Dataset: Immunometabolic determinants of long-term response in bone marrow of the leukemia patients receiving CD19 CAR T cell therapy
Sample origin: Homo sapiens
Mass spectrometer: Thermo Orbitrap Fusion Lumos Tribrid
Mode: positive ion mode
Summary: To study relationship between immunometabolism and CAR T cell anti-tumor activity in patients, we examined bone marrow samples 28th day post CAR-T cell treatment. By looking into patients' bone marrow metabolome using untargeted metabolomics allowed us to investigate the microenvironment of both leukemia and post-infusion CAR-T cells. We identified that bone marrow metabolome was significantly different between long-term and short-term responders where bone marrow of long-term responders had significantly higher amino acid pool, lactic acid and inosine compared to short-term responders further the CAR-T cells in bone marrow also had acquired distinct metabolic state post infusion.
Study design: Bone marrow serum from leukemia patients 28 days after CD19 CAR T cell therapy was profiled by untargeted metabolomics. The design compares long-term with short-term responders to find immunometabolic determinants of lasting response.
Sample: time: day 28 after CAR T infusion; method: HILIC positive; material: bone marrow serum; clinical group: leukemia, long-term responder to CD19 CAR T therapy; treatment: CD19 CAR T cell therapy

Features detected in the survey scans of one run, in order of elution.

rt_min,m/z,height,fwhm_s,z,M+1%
5.72,251.1489,1.8e5,5,-,-
5.73,399.3257,7.7e5,3,1,26
5.73,393.2402,2.3e5,3,-,-
5.74,75.0997,4.9e5,17,-,-
5.74,236.1760,2.1e5,6,-,-
5.74,179.0353,1.9e5,11,-,-
5.74,149.0710,1.6e5,16,-,-
5.74,113.0458,1.5e5,22,-,-
5.75,248.0588,1.1e6,6,1,12
5.75,248.0754,5.7e5,4,-,-
5.75,230.0483,3.9e5,5,-,-
5.75,150.0913,2.9e5,5,-,-
5.76,226.0936,1.9e6,5,1,8
5.76,130.0611,1.3e6,4,1,4
5.76,152.0567,9.6e5,5,-,-
5.76,181.0285,8.0e5,23,-,-
5.76,118.0862,4.9e5,14,-,-
5.76,284.1467,3.5e5,5,-,-
5.76,269.2264,2.5e5,4,-,-
5.76,197.1284,2.2e5,16,-,-
5.76,120.0655,1.9e5,11,-,-
5.76,73.0760,1.8e5,3,-,-
5.76,457.3036,1.7e5,16,-,-
5.76,100.1121,1.6e5,22,-,-
5.77,124.0869,1.7e6,8,1,6
5.77,199.0012,8.3e5,20,-,-
5.77,516.3162,3.6e5,2,1,29
5.77,521.2716,3.2e5,2,1,24
5.77,287.2370,2.7e5,2,-,-
5.77,99.0917,2.0e5,8,-,-
5.77,240.1020,1.6e5,8,-,-
5.78,467.3477,1.5e6,3,1,27
5.78,339.2681,7.2e5,2,-,-
5.78,508.3737,5.6e5,2,-,-
5.78,472.3416,3.1e5,4,-,-
5.78,458.3476,3.1e5,5,1,34
5.78,488.2764,3.0e5,3,-,-
5.78,454.3313,2.9e5,2,-,-
5.78,479.2287,2.8e5,2,-,-
5.78,494.2850,2.2e5,8,-,-
5.78,234.1966,2.0e5,16,-,-
5.78,321.2575,2.0e5,3,-,-
5.78,201.1638,1.9e5,2,-,-
5.79,151.0866,1.7e6,3,-,-
5.80,526.2645,4.3e5,2,-,-
5.80,200.0230,1.9e5,19,-,-
5.80,484.3030,1.8e5,2,-,-
5.80,271.1655,1.7e5,2,-,-
5.81,299.1391,7.5e5,4,1,17
5.82,178.2888,4.5e5,3,-,-
5.82,585.2700,4.3e5,3,-,-
5.82,584.2617,1.6e5,3,-,-
5.83,207.2066,3.0e5,2,-,-
5.83,377.1454,2.3e5,3,-,-
5.83,284.1856,1.9e5,2,-,-
5.83,102.9753,1.7e5,3,-,-
5.84,190.0499,3.5e5,4,-,-
5.85,120.0806,4.5e5,2,-,-
5.86,140.0019,1.3e6,19,-,-
5.86,260.1857,1.1e6,2,-,-
5.86,200.9966,3.3e5,20,-,-
5.86,302.1963,3.0e5,9,-,-
5.86,146.9804,1.6e5,4,-,-
5.87,120.0807,7.8e5,4,1,10
5.87,129.1021,6.1e5,2,1,11
5.87,347.1676,5.6e5,4,-,-
5.87,391.1939,3.9e5,4,-,-
5.87,342.2122,3.6e5,4,-,-
5.87,139.9879,1.9e5,17,-,-
5.87,435.2200,1.9e5,3,-,-
5.87,388.3054,1.8e5,2,-,-
5.87,196.1445,1.8e5,5,-,-
5.87,325.1859,1.6e5,6,-,-
5.88,458.3475,9.6e5,4,1,27
5.88,386.2385,5.0e5,5,1,22
5.88,118.0862,4.9e5,5,-,-
5.88,474.2905,2.9e5,4,1,28
5.88,537.8786,2.2e5,20,-,-
5.89,129.1022,9.9e5,2,1,7
5.89,430.2647,5.1e5,4,1,15
5.89,81.0447,4.3e5,5,-,-
5.89,303.1417,4.1e5,4,-,-
5.89,444.3796,2.1e5,3,-,-
5.90,83.0603,8.2e5,8,-,-
5.90,125.1073,7.5e5,7,1,8
5.90,532.2514,7.0e5,8,1,35
5.90,156.9840,3.6e5,4,-,-
5.90,88.0757,3.4e5,14,-,-
5.90,261.0676,2.4e5,6,-,-
5.90,137.1073,2.2e5,5,-,-
5.90,220.1081,2.1e5,6,-,-
5.90,253.1046,1.6e5,4,-,-
5.91,137.0457,8.5e5,2,-,-
5.91,85.0760,3.4e5,2,-,-
5.91,301.1185,2.1e5,7,-,-
5.91,298.1862,2.0e5,5,-,-
5.91,178.2880,1.9e5,4,-,-
5.92,281.1595,2.9e5,5,-,-
5.92,266.1655,2.0e5,11,-,-
5.94,115.0865,2.0e5,4,-,-
5.95,456.3318,5.7e5,4,1,26
5.96,107.0490,4.2e5,3,-,-
5.97,213.1597,5.5e5,3,1,11
5.97,141.9991,2.3e5,6,-,-
5.98,126.1364,4.5e5,6,-,-
5.98,122.0964,3.5e5,7,-,-
5.99,265.1770,1.4e6,5,1,12
5.99,106.0861,3.5e5,5,-,-
5.99,206.1400,2.9e5,11,-,-
5.99,207.1240,2.5e5,5,1,12
6.00,170.1287,4.0e5,4,1,8
6.00,126.0913,1.6e5,4,-,-
6.01,156.1131,3.9e5,3,1,8
6.01,305.2476,3.6e5,2,1,23
6.01,516.3163,3.0e5,2,1,27
6.01,172.0968,1.7e5,3,-,-
6.02,280.1544,7.6e5,2,-,-
6.02,237.1333,1.7e5,5,1,16
6.05,246.1701,1.1e6,3,1,11
6.05,102.1277,2.0e5,2,1,8
6.06,111.0552,3.7e5,5,-,-
6.06,446.0537,2.0e5,8,1,30
6.07,181.0376,3.4e5,8,-,-
6.07,122.0964,3.1e5,6,-,-
6.07,339.0486,1.8e5,8,-,-
6.08,177.0436,1.1e6,8,-,-
6.08,179.0406,1.1e6,8,-,-
6.08,338.0504,7.3e5,9,-,-
6.08,285.0471,7.2e5,8,-,-
6.08,283.0501,4.3e5,8,-,-
6.08,336.0533,3.3e5,8,-,-
6.08,106.0862,2.9e5,4,-,-
6.08,719.0576,2.2e5,7,-,-
6.08,102.1277,2.0e5,8,1,8
6.08,289.0413,1.5e5,7,-,-
6.09,713.0665,1.1e6,8,-,-
6.09,711.0696,9.3e5,8,-,-
6.09,715.0635,8.9e5,8,1,8
6.09,340.0472,6.1e5,8,-,-
6.09,709.0724,4.8e5,9,1,8
6.09,287.0442,4.1e5,8,-,-
6.09,342.0443,2.2e5,8,-,-
6.09,444.0567,1.8e5,9,1,46
6.09,393.0506,1.7e5,7,-,-
6.10,124.0869,4.2e5,2,-,-
6.12,207.1128,8.0e5,4,-,-
6.12,208.1161,7.3e5,5,1,8
6.13,124.0869,7.7e5,2,-,-
6.13,254.0595,7.4e5,2,1,13
6.13,144.9822,7.3e5,12,-,-
6.13,430.0915,6.8e5,2,1,15
6.13,126.1364,5.3e5,6,-,-
6.13,170.1288,3.8e5,10,-,-
6.13,146.9804,3.4e5,15,-,-
6.13,137.0960,2.8e5,2,-,-
6.13,447.1181,1.8e5,2,-,-
6.14,83.0603,6.1e5,6,-,-
6.14,264.1533,1.8e5,4,1,24
6.15,130.0499,6.1e5,3,-,-
6.15,91.0542,3.7e5,4,-,-
6.15,95.0855,3.5e5,4,-,-
6.15,117.0481,3.1e5,3,-,-
6.15,84.0444,2.3e5,4,-,-
6.15,287.1004,1.9e5,3,-,-
6.15,109.1012,1.8e5,4,-,-
6.15,119.0855,1.7e5,4,-,-
6.16,81.0447,3.9e5,9,-,-
6.16,603.2929,3.0e5,3,1,23
6.16,361.2737,2.6e5,3,-,-
6.16,323.1714,2.6e5,3,-,-
6.16,149.1073,1.8e5,3,-,-
6.16,621.3030,1.7e5,3,-,-
6.17,126.1364,6.1e5,3,-,-
6.17,122.0964,3.1e5,44,-,-
6.17,117.1135,1.9e5,2,-,-
6.18,305.2477,1.8e5,3,-,-
6.20,199.1012,1.4e6,8,1,7
6.20,532.2514,7.1e5,26,-,-
6.20,246.1238,6.5e5,3,1,11
6.20,182.0747,4.5e5,8,1,11
6.20,80.1310,4.3e5,19,-,-
6.20,579.2927,3.3e5,3,1,31
6.20,337.2738,3.3e5,3,-,-
6.20,175.0714,2.4e5,6,-,-
6.20,267.1437,2.3e5,5,-,-
6.20,284.1705,2.0e5,5,-,-
6.20,289.1260,1.8e5,4,-,-
6.20,597.3032,1.6e5,3,-,-
6.22,118.0862,8.9e5,6,-,-
6.22,130.0499,3.9e5,3,-,-
6.22,146.1176,3.9e5,5,1,10
6.22,152.0706,3.0e5,4,-,-
6.22,285.0057,2.2e5,4,-,-
6.23,509.3347,1.7e6,2,1,24
6.23,254.0595,7.8e5,3,-,-
6.23,430.0915,6.5e5,3,-,-
6.23,132.1019,5.1e5,4,-,-
6.23,287.1004,3.6e5,3,-,-
6.23,244.1545,3.2e5,4,-,-
6.23,283.0078,2.5e5,4,-,-
